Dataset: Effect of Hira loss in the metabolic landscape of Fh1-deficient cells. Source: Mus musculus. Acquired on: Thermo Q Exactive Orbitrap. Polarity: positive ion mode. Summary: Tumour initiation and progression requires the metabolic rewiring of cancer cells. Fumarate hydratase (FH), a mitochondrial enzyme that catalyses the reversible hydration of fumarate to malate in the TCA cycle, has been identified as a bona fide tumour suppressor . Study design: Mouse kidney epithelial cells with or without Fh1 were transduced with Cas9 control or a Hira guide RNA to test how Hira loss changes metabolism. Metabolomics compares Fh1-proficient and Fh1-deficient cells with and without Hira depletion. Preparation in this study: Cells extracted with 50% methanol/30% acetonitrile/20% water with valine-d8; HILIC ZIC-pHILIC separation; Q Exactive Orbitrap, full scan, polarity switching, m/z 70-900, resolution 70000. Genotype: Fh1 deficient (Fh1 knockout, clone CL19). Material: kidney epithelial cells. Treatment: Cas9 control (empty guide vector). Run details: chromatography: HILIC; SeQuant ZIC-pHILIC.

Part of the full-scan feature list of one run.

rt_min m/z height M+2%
3.99 535.301 3.2e5 -
3.99 170.117 2.0e5 -
4.01 79.021 2.1e6 -
4.01 132.106 1.8e6 -
4.01 350.191 9.5e5 -
4.01 506.205 6.6e5 -
4.01 132.110 5.2e5 -
4.01 202.071 4.3e5 -
4.01 84.044 4.0e5 -
4.01 86.099 3.6e5 -
4.01 257.053 3.2e5 -
4.01 188.111 2.9e5 -
4.01 201.087 2.8e5 -
4.01 135.101 2.3e5 -
4.01 389.202 2.1e5 -
4.01 730.537 2.0e5 -
4.03 118.082 5.6e5 -
4.03 192.065 2.2e5 -
4.03 372.248 2.0e5 -
4.05 612.181 2.9e5 -
4.05 200.173 2.0e5 -
4.07 171.076 1.4e6 -
4.07 452.167 6.2e5 -
4.07 209.092 5.7e5 -
4.07 149.071 2.2e5 -
4.07 316.285 2.1e5 -
4.09 162.076 1.7e6 -
4.09 244.133 2.8e5 -
4.09 385.101 2.2e5 -
4.11 120.102 2.6e5 -
4.11 265.165 2.4e5 -
4.13 88.076 1.6e6 -
4.13 428.275 7.6e5 -
4.13 141.113 4.0e5 -
4.13 414.259 4.0e5 -
4.13 191.102 2.7e5 -
4.13 407.205 2.1e5 -
4.13 302.159 2.0e5 -
4.15 217.118 9.5e5 -
4.15 405.199 4.3e5 -
4.15 185.128 3.0e5 -
4.15 486.280 2.8e5 -
4.15 174.112 1.9e5 -
4.15 284.196 1.9e5 -
4.17 118.081 1.5e6 -
4.17 216.098 1.0e6 -
4.17 374.062 4.0e5 -
4.17 118.100 2.9e5 -
4.17 372.065 2.8e5 -
4.17 210.134 2.0e5 -
4.17 318.154 1.9e5 -
4.17 145.097 1.9e5 -
4.19 205.143 4.0e5 -
4.19 136.087 3.2e5 -
4.19 135.101 3.2e5 -
4.19 686.201 2.7e5 -
4.19 170.081 2.5e5 -
4.19 578.273 2.1e5 -
4.21 130.086 1.1e6 -
4.21 118.077 2.9e5 -
4.21 338.160 2.5e5 -
4.21 421.233 2.5e5 -
4.21 243.149 2.2e5 -
4.23 90.091 1.9e6 -
4.23 141.066 1.1e6 -
4.23 118.093 5.5e5 -
4.23 190.957 4.8e5 -
4.23 105.074 4.2e5 -
4.23 344.193 4.2e5 -
4.23 346.031 4.1e5 -
4.23 126.103 3.6e5 -
4.26 127.073 1.8e6 -
4.26 460.099 8.9e5 38
4.26 402.212 3.4e5 -
4.26 788.613 3.3e5 -
4.26 147.076 2.8e5 -
4.26 180.087 2.6e5 -
4.28 370.233 1.6e6 -
4.28 235.165 1.2e6 -
4.28 458.102 9.8e5 -
4.28 136.022 5.4e5 -
4.28 339.621 3.9e5 -
4.28 132.092 3.8e5 -
4.28 191.128 2.9e5 -
4.28 112.051 2.7e5 -
4.30 132.097 1.8e6 -
4.30 371.217 7.5e5 -
4.30 320.181 5.8e5 -
4.30 447.160 3.0e5 -
4.30 118.120 2.9e5 -
4.30 410.183 2.8e5 -
4.32 132.098 1.2e6 -
4.32 211.069 6.0e5 -
4.32 336.147 4.9e5 -
4.32 444.270 4.6e5 -
4.32 118.094 3.8e5 -
4.32 115.075 2.9e5 -
4.32 506.223 2.8e5 -
4.32 507.208 2.5e5 -
4.34 132.097 2.0e6 -
4.34 88.076 1.9e6 -
4.34 132.109 1.1e6 -
4.34 396.168 5.9e5 -
4.34 371.236 4.0e5 -
4.34 80.049 3.8e5 -
4.34 132.110 3.3e5 -
4.34 158.117 3.0e5 -
4.34 392.191 2.5e5 -
4.34 222.170 2.2e5 -
4.36 132.106 1.8e6 -
4.36 176.139 5.1e5 -
4.36 97.040 4.3e5 -
4.36 288.191 3.5e5 -
4.36 190.090 3.3e5 -
4.36 759.572 2.7e5 -
4.36 359.217 1.9e5 -
4.38 172.060 4.6e5 -
4.38 86.099 3.3e5 -
4.38 516.317 3.0e5 -
4.38 86.094 2.8e5 -
4.38 184.073 2.7e5 -
4.38 144.065 2.2e5 -
4.40 210.079 1.9e5 -
4.42 151.096 4.2e5 -
4.44 248.149 8.8e5 -
4.44 137.046 4.2e5 -
4.44 122.096 2.1e5 -
4.44 212.071 1.9e5 -
4.46 174.185 2.8e5 -
4.46 148.060 2.7e5 -
4.48 164.092 6.1e5 -
4.48 177.054 3.1e5 -
4.48 269.088 2.3e5 -
4.48 227.114 2.2e5 -
4.48 240.170 2.0e5 -
4.50 149.071 2.1e5 -
4.50 137.115 1.9e5 -
4.52 150.051 1.1e6 -
4.54 388.189 3.4e5 -
4.54 150.070 2.4e5 -
4.56 212.109 7.9e5 -
4.56 339.620 3.6e5 -
4.56 176.037 2.3e5 -
4.56 105.037 2.1e5 -
4.56 615.261 2.1e5 -
4.57 532.268 1.5e6 -
4.57 102.055 1.4e6 -
4.57 213.123 9.2e5 -
4.57 194.048 6.0e5 -
4.57 476.058 5.4e5 -
4.57 446.167 4.6e5 -
4.57 87.026 4.0e5 -
4.57 168.069 3.8e5 -
4.57 148.043 3.7e5 -
4.57 275.103 2.8e5 -
4.57 480.053 2.1e5 -
4.57 249.134 1.9e5 -
4.57 81.017 1.9e5 -
4.59 191.085 7.1e5 -
4.59 478.055 5.6e5 -
4.59 270.148 4.5e5 -
4.59 166.053 3.3e5 -
4.59 421.199 2.9e5 -
4.59 212.117 2.7e5 -
4.59 99.055 2.5e5 -
4.59 304.299 2.0e5 -
4.59 462.226 1.9e5 -
4.61 150.052 1.5e6 -
4.61 150.053 1.1e6 -
4.61 134.031 3.2e5 -
4.61 389.173 3.2e5 -
4.61 420.168 2.7e5 -
4.63 425.177 4.3e5 -
4.63 212.075 3.4e5 -
4.63 150.046 2.8e5 -
4.63 109.076 2.5e5 -
4.65 405.199 5.4e5 -
4.65 212.115 3.0e5 -
4.65 205.082 2.8e5 -
4.65 212.127 2.1e5 -
4.65 447.160 2.0e5 -
4.67 88.076 1.8e6 -
4.69 429.278 2.0e5 -
4.75 138.055 5.9e5 -
4.75 284.196 2.3e5 -
4.77 119.016 4.1e5 -
4.77 383.203 2.4e5 -
4.79 98.984 4.2e5 -
4.79 285.180 3.0e5 -
4.81 246.124 2.4e5 -
4.81 205.107 2.3e5 -
4.83 188.092 3.0e5 -
4.83 360.047 2.0e5 -
4.85 99.055 2.8e5 -
4.85 212.073 2.0e5 -
4.87 79.021 2.2e6 -
4.87 374.062 4.0e5 -
4.87 409.186 2.1e5 -
4.89 118.065 3.6e5 -
4.89 144.081 3.5e5 -
